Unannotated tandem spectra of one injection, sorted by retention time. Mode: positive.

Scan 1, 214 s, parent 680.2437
> 584.6526 = 5
> 527.5037 = 4
> 507.9275 = 4
> 394.8594 = 4
> 367.1400 = 4
> 366.1414 = 27
> 365.1369 = 100
> 339.1185 = 5
> 338.1056 = 10
> 337.1041 = 52
> 337.0601 = 4
> 205.1356 = 4

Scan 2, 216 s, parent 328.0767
> 312.0735 = 5
> 311.0648 = 38
> 311.0313 = 6
> 310.0660 = 100
> 309.9928 = 6
> 303.0446 = 5
> 301.0080 = 4
> 287.1151 = 5
> 286.9103 = 4
> 285.2824 = 7
> 283.8828 = 5
> 278.0749 = 9
> 267.0493 = 8
> 253.0992 = 7
> 252.0598 = 5
> 241.0403 = 4
> 228.0928 = 7
> 225.8792 = 4
> 177.1158 = 4
> 172.0405 = 5
> 169.0520 = 6
> 159.0021 = 4
> 158.1862 = 4
> 134.9924 = 6
> 109.0253 = 6
> 105.0336 = 5

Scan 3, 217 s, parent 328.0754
> 325.0759 = 5
> 312.0781 = 9
> 311.0703 = 12
> 310.0651 = 100
> 300.1167 = 7
> 297.0310 = 6
> 295.0381 = 7
> 294.7109 = 9
> 287.0958 = 7
> 282.9336 = 12
> 282.0745 = 24
> 278.0956 = 10
> 277.0842 = 6
> 267.0437 = 9
> 238.9236 = 9
> 230.8686 = 6
> 227.0106 = 8
> 210.0741 = 6
> 209.9788 = 6
> 204.9883 = 6
> 183.1350 = 7
> 149.0579 = 6
> 123.1127 = 6

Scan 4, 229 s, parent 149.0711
> 105.0277 = 100

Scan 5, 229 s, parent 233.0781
> 233.0791 = 100
> 229.9712 = 4
> 229.0188 = 5
> 215.0341 = 6
> 200.0744 = 8
> 197.0145 = 17
> 186.9331 = 7
> 174.1248 = 6
> 163.0720 = 4
> 163.0265 = 5
> 105.0287 = 8

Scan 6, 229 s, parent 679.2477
> 676.3134 = 5
> 652.8102 = 5
> 600.4882 = 5
> 487.5308 = 5
> 366.1407 = 35
> 365.1367 = 100
> 364.3516 = 5
> 364.0858 = 4
> 338.1092 = 21
> 337.1050 = 91
> 269.0186 = 5
> 180.0283 = 5
> 105.0307 = 4

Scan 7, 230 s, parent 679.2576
> 622.0334 = 5
> 404.0075 = 4
> 366.1376 = 17
> 365.1368 = 100
> 338.1038 = 5
> 337.1027 = 51
> 243.1141 = 6

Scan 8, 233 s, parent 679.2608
> 366.1435 = 12
> 365.1363 = 100
> 338.1096 = 12
> 337.1031 = 46

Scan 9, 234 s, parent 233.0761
> 233.0778 = 100
> 218.0629 = 7
> 215.0272 = 15
> 211.9668 = 7
> 209.0692 = 8
> 190.0676 = 5
> 175.0534 = 9
> 137.9627 = 5
> 127.0373 = 11
> 105.0252 = 12
> 84.9528 = 5

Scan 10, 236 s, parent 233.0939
> 223.8025 = 81
> 209.0668 = 58
> 197.0136 = 100
> 183.0162 = 44
> 167.9477 = 47
> 163.0693 = 53
> 137.0538 = 81
> 131.0048 = 100
> 109.1000 = 89
> 105.0339 = 56
> 85.0927 = 75

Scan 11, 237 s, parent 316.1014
> 316.1032 = 24
> 300.0761 = 6
> 150.0582 = 4
> 149.0579 = 100

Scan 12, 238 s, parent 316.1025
> 316.1029 = 15
> 300.0736 = 7
> 150.0639 = 5
> 149.0573 = 100
> 105.0286 = 4

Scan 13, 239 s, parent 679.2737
> 666.7835 = 4
> 366.1386 = 36
> 365.1360 = 100
> 338.1065 = 10
> 337.1071 = 69

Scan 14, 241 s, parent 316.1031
> 316.1034 = 31
> 301.0762 = 5
> 300.0769 = 14
> 272.0840 = 4
> 150.0592 = 8
> 149.0565 = 100

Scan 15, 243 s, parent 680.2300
> 622.0010 = 4
> 536.1055 = 6
> 483.1139 = 6
> 367.1470 = 6
> 366.1401 = 28
> 365.1362 = 100
> 338.1106 = 21
> 337.1039 = 53
> 321.0397 = 4
> 307.1963 = 4

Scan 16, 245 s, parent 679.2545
> 366.1410 = 18
> 365.1369 = 100
> 338.1085 = 12
> 337.1028 = 44

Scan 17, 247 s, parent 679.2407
> 370.7526 = 5
> 367.0966 = 24
> 367.0500 = 4
> 366.1396 = 24
> 365.1363 = 100
> 338.1089 = 19
> 337.1040 = 48
> 313.0910 = 4

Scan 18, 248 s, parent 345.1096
> 345.1121 = 49
> 331.1786 = 5
> 325.2588 = 6
> 317.1138 = 13
> 312.1422 = 9
> 308.9315 = 9
> 303.0446 = 7
> 298.1260 = 9
> 297.0474 = 7
> 285.2836 = 5
> 284.1289 = 5
> 280.8880 = 5
> 265.0168 = 6
> 233.0779 = 6
> 164.0784 = 14
> 163.0727 = 100
> 163.0448 = 6
> 149.0100 = 9
> 140.0671 = 6
> 138.0874 = 8
> 105.0271 = 26

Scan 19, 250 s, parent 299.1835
> 299.1837 = 100
> 297.2389 = 5
> 283.1408 = 3
> 281.1720 = 4
> 278.9353 = 3
> 276.9574 = 5
> 274.9819 = 3
> 274.0898 = 3
> 263.1864 = 3
> 253.1679 = 3
> 240.0078 = 5
> 223.0632 = 4
> 213.0415 = 3
> 169.1298 = 3
> 155.0971 = 6
> 149.0580 = 3
> 129.0845 = 3

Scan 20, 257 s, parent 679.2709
> 625.5367 = 4
> 482.8265 = 4
> 366.1369 = 15
> 365.1357 = 100
> 337.1046 = 52

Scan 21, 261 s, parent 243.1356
> 243.1334 = 100
> 220.9886 = 9
> 216.0314 = 5
> 211.1419 = 5
> 211.0799 = 6
> 203.9951 = 5
> 197.0023 = 5
> 184.9473 = 7
> 159.0145 = 11
> 149.9718 = 7
> 132.9542 = 9
> 105.0275 = 12

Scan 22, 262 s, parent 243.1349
> 243.1340 = 100
> 233.9461 = 4
> 225.0273 = 2
> 223.9941 = 2
> 223.0585 = 3
> 221.0275 = 5
> 195.0466 = 3
> 182.8257 = 2
> 153.0140 = 2
> 149.9805 = 4
> 145.9982 = 4
> 127.0040 = 5

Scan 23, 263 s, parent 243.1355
> 243.1362 = 100
> 239.0327 = 7
> 226.9702 = 5
> 225.0308 = 5
> 219.9424 = 8
> 204.0513 = 6
> 203.9720 = 5
> 200.9697 = 9
> 199.0135 = 11
> 191.0571 = 5
> 158.0541 = 8

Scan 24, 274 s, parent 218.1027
> 218.1031 = 100
> 215.0297 = 29
> 197.0136 = 32
> 195.0479 = 49
> 175.9550 = 38

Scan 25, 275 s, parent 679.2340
> 598.0188 = 4
> 510.8568 = 5
> 367.1341 = 5
> 366.1432 = 21
> 365.1376 = 100
> 345.0027 = 4
> 339.1188 = 7
> 338.1472 = 4
> 338.1105 = 7
> 337.1061 = 96
> 276.9677 = 4
> 243.0949 = 6
> 163.0322 = 5

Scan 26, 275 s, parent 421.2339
> 421.2363 = 100
> 419.2326 = 3
> 412.9857 = 3
> 402.2056 = 2
> 393.4105 = 3
> 391.2395 = 2
> 384.9716 = 3
> 379.9440 = 4
> 365.1454 = 2
> 361.2104 = 3
> 361.0067 = 4
> 349.1733 = 3
> 322.1559 = 4
> 321.1422 = 21
> 261.2213 = 3
> 261.1445 = 3
> 260.0633 = 4
> 237.0531 = 3
> 160.9818 = 2
> 156.9952 = 4
> 146.9802 = 6
> 121.0967 = 2

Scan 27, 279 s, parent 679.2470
> 367.1447 = 4
> 366.1413 = 18
> 365.1382 = 100
> 338.1388 = 6
> 338.0998 = 6
> 337.1029 = 32
> 151.0368 = 4

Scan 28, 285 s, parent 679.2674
> 366.1361 = 21
> 365.1359 = 100
> 338.1019 = 8
> 337.1038 = 57
> 177.0949 = 6

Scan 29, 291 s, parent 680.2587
> 367.1431 = 10
> 366.1419 = 27
> 365.1385 = 100
> 338.1091 = 15
> 337.1048 = 66

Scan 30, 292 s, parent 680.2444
> 407.1997 = 5
> 367.1360 = 7
> 366.1394 = 27
> 365.1357 = 100
> 338.1193 = 15
> 337.1049 = 63

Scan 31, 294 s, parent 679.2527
> 367.1569 = 7
> 366.1346 = 23
> 365.1347 = 100
> 338.1076 = 12
> 337.1050 = 71

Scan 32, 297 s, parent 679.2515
> 366.1375 = 17
> 365.1371 = 100
> 338.1078 = 13
> 337.1055 = 42

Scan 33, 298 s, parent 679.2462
> 366.1362 = 24
> 365.1375 = 100
> 338.1119 = 6
> 337.1073 = 36

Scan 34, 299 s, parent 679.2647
> 366.1365 = 27
> 365.1367 = 100
> 353.2826 = 4
> 338.1050 = 8
> 337.1068 = 59

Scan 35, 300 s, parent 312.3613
> 289.0978 = 5
> 283.1353 = 12
> 173.0085 = 9
> 149.0553 = 100
> 135.0044 = 8
> 125.0921 = 9
> 97.0988 = 6

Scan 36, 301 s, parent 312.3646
> 312.3610 = 100
> 310.3436 = 9
> 294.0690 = 5
> 293.9028 = 5
> 248.0164 = 7
> 237.1137 = 5
> 196.0837 = 8
> 184.0536 = 5
> 149.0553 = 77
> 115.0751 = 6

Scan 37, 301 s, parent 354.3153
> 354.3206 = 25
> 352.3353 = 8
> 352.2363 = 6
> 352.0801 = 5
> 349.3160 = 11
> 333.2929 = 6
> 332.2893 = 11
> 331.3092 = 100
> 313.2864 = 15
> 296.2905 = 8
> 273.0056 = 8
> 271.0509 = 6
> 245.0457 = 9
> 221.1313 = 6
> 217.1663 = 6
> 186.9863 = 6
> 184.1555 = 7
> 168.0730 = 9
> 158.9630 = 11
> 145.0908 = 14
> 131.0868 = 11
> 117.0695 = 15
> 115.0614 = 5
> 113.0727 = 6
> 95.0095 = 8
> 76.9943 = 10

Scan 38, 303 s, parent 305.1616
> 305.1595 = 100
> 303.2027 = 7
> 303.1482 = 9
> 299.8641 = 7
> 285.1500 = 6
> 262.1466 = 6
> 164.9289 = 12

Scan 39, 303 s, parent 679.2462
> 366.1384 = 18
> 365.1868 = 5
> 365.1351 = 100
> 338.0975 = 11
> 337.1042 = 57

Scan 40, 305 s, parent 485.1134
> 485.1125 = 100
> 483.2034 = 3
> 458.8708 = 3
> 455.9969 = 2
> 438.9443 = 3
> 419.2150 = 4
> 399.7823 = 3
> 389.9932 = 4
> 368.0114 = 6
> 367.0288 = 3
> 357.0571 = 2
> 343.1400 = 3
> 337.1111 = 4
> 319.2407 = 3
> 291.1492 = 3
> 291.0757 = 5
> 282.0582 = 3
> 271.2644 = 4
> 260.1475 = 4
> 225.0665 = 4
> 224.0622 = 4
> 190.0180 = 3
> 184.0699 = 3
> 167.0352 = 4
> 162.0766 = 3
> 83.0805 = 3
> 81.0275 = 4

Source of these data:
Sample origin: Homo sapiens
MS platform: maXis
Run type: standard
Title: DrugMetabolism
